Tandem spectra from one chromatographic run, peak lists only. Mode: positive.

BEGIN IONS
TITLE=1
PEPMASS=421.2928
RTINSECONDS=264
97.0655 60
123.1187 74
135.0318 58
141.0744 50
149.0901 52
162.0862 50
189.1089 54
211.0921 60
327.1521 58
385.2658 93
389.1917 56
401.2480 54
402.0532 52
403.2902 52
418.2394 79
419.2355 966
419.2790 372
421.2905 999
END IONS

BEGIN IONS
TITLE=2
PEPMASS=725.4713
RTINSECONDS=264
143.1103 100
184.0650 103
263.1268 115
277.0957 92
291.1957 95
295.1997 83
321.2041 109
410.2360 86
421.2626 92
431.2944 86
437.2256 92
483.1675 83
496.2661 100
581.3082 89
662.8395 106
722.4284 212
723.3881 178
725.4663 999
END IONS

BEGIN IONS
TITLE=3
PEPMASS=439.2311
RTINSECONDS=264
95.0835 81
121.1034 54
135.1080 69
146.0598 58
150.8696 59
195.0841 59
233.1389 91
246.1472 113
264.1571 64
285.0186 71
288.1576 58
312.1327 98
421.2322 61
436.2783 91
437.2264 88
437.2615 105
437.2917 137
439.2297 999
END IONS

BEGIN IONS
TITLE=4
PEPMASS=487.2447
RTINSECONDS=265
95.0532 120
133.1024 227
171.0974 137
179.1070 170
227.1297 752
228.1323 224
239.1339 137
245.1359 237
247.0891 120
253.1500 164
259.0855 137
299.1534 174
314.1755 127
373.1938 140
469.2402 999
470.2658 274
484.2914 180
485.1974 217
END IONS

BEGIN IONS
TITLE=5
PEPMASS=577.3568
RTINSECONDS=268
139.0714 195
153.0859 166
155.1145 190
195.1382 151
207.1393 239
209.0863 151
217.1431 171
253.0939 156
417.2305 166
435.2412 210
461.2498 224
463.2698 229
521.3247 210
556.2928 214
561.3369 171
574.3057 219
575.3178 999
575.3978 161
END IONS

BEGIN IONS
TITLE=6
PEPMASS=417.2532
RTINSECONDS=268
109.1010 182
157.0204 73
171.0985 109
173.1178 73
189.1073 142
227.1299 666
228.1249 80
229.1400 517
235.0758 84
243.0472 73
245.1327 266
301.2568 113
379.2488 91
397.1375 75
399.2359 999
402.2697 91
415.2158 406
417.2562 391
END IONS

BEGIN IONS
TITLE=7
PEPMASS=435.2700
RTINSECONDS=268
107.0836 56
123.0777 34
148.0909 40
227.1261 79
245.1232 67
271.2113 38
309.2092 39
317.1795 50
319.1823 158
320.1931 37
335.1761 42
370.1809 40
399.2383 124
400.2405 50
417.2612 66
418.2628 36
433.2587 343
435.2680 999
END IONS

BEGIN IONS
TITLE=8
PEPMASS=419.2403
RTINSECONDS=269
109.1038 86
125.0964 236
185.0762 73
189.1126 124
227.1269 379
229.1388 298
245.1380 261
262.1954 88
281.1366 106
287.1396 71
287.2057 80
321.1588 104
399.2386 404
400.2442 169
417.1335 73
417.2230 141
417.2642 300
419.2415 999
END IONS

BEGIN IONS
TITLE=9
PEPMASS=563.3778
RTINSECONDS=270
135.0645 17
177.0553 37
198.0832 17
237.1841 16
249.1445 18
293.1666 22
305.1783 27
348.2298 18
359.1900 18
387.2544 20
505.3072 24
529.3058 19
547.3605 18
548.2869 17
560.3702 23
561.2686 37
561.3365 177
563.3718 999
END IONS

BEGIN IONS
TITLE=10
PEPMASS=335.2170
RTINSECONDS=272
133.1063 61
137.0592 69
148.0840 57
152.0986 75
193.0851 87
210.1426 59
211.0972 67
233.1378 59
241.0348 59
271.2077 57
283.0983 71
291.1901 61
297.2278 59
301.1689 69
317.1708 71
317.2079 141
333.2140 163
335.2190 999
END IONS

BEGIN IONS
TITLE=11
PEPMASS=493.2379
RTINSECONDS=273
103.0412 103
127.1116 118
131.0833 109
132.0671 112
178.0917 112
197.1112 140
226.1140 109
249.1112 121
280.0836 109
283.1625 106
308.2057 106
322.1432 100
335.2129 121
384.2136 100
490.2871 131
491.2654 495
491.2965 460
493.2384 999
END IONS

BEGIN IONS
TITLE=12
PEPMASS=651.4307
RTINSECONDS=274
149.0934 75
159.1302 48
249.1142 55
293.1713 67
331.1764 46
335.2150 87
339.0223 51
339.1916 49
341.0760 63
353.1963 51
445.2629 66
475.2759 103
567.2957 58
648.3399 49
649.2936 48
649.3510 157
649.4249 128
651.4296 999
END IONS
